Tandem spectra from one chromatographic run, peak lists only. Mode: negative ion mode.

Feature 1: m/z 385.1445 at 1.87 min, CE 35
Large (>33%) at m/z 112.985.
Medium (8-33%) at m/z 339.238 180.972 248.959.
Small (<8%) at m/z 100.040 339.202 141.102 295.176.

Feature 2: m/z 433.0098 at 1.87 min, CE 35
Large (>33%) at m/z 297.151 284.973.
Medium (8-33%) at m/z 297.241 365.229 416.979 433.010 112.985 152.170 365.140 268.941 158.975 335.753 114.874 327.167.

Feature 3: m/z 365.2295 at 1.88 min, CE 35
Large (>33%) at m/z 297.151 297.242.
Medium (8-33%) at m/z 365.228 301.022 319.226.
Small (<8%) at m/z 183.011 207.212 98.123 351.425 358.040.

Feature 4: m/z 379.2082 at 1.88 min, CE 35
Large (>33%) at m/z 311.167.
Medium (8-33%) at m/z 174.955.
Small (<8%) at m/z 146.960 183.011 311.221 311.145 242.942 184.019.

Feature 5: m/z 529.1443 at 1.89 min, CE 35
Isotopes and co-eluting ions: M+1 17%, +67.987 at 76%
Large (>33%) at m/z 325.182.
Medium (8-33%) at m/z 393.170 158.974.
Small (<8%) at m/z 100.933 115.920 483.293 112.985 325.205 342.758 423.259 91.129 233.946.

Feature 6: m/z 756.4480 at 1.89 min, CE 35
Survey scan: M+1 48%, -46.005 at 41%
Large (>33%) at m/z 634.391 666.417.
Medium (8-33%) at m/z 591.383 359.006 480.025.
Small (<8%) at m/z 176.886 196.994 135.910 119.139 95.072 104.978.

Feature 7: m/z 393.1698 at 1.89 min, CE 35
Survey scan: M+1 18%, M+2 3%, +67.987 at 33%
Large (>33%) at m/z 325.183.
Small (<8%) at m/z 183.011 257.153.

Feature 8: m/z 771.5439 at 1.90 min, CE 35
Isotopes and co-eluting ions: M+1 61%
Large (>33%) at m/z 325.182.
Small (<8%) at m/z 735.206 598.097 269.923 223.261 447.989 211.853 107.077 162.834 115.147 111.142 114.001 86.984 89.998.

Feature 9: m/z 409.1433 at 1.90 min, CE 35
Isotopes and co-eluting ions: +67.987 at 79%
Large (>33%) at m/z 325.183.
Medium (8-33%) at m/z 199.197 344.821 256.956 174.954 136.903 94.873.

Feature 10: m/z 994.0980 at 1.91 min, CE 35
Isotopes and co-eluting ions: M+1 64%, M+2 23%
Large (>33%) at m/z 948.100 920.105 325.183 873.106 932.110 799.103.
Medium (8-33%) at m/z 901.102 375.156 223.796 200.930 152.966 111.895 167.209 140.906.

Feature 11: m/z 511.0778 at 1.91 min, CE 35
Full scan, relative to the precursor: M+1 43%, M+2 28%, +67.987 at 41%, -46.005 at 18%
Large (>33%) at m/z 225.007.
Medium (8-33%) at m/z 373.044 357.013 223.027 333.072 465.169 299.025 243.017.
Small (<8%) at m/z 326.186 325.183 239.058 492.978 102.956 315.061.

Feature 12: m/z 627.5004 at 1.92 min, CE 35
Large (>33%) at m/z 295.226 325.182.
Medium (8-33%) at m/z 158.975 100.933 311.167 305.214 138.077 243.163 458.469 112.985 149.957 426.654 388.176 339.201.

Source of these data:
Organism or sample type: Homo sapiens
Acquired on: Obitrap ID-X Tribrid
Clinical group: deceased body donor
Method: HILIC, negative ESI, metabolomics
Decomposition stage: Skeletonised
Time: 790 days post-mortem
Material: tibial bone
Dataset: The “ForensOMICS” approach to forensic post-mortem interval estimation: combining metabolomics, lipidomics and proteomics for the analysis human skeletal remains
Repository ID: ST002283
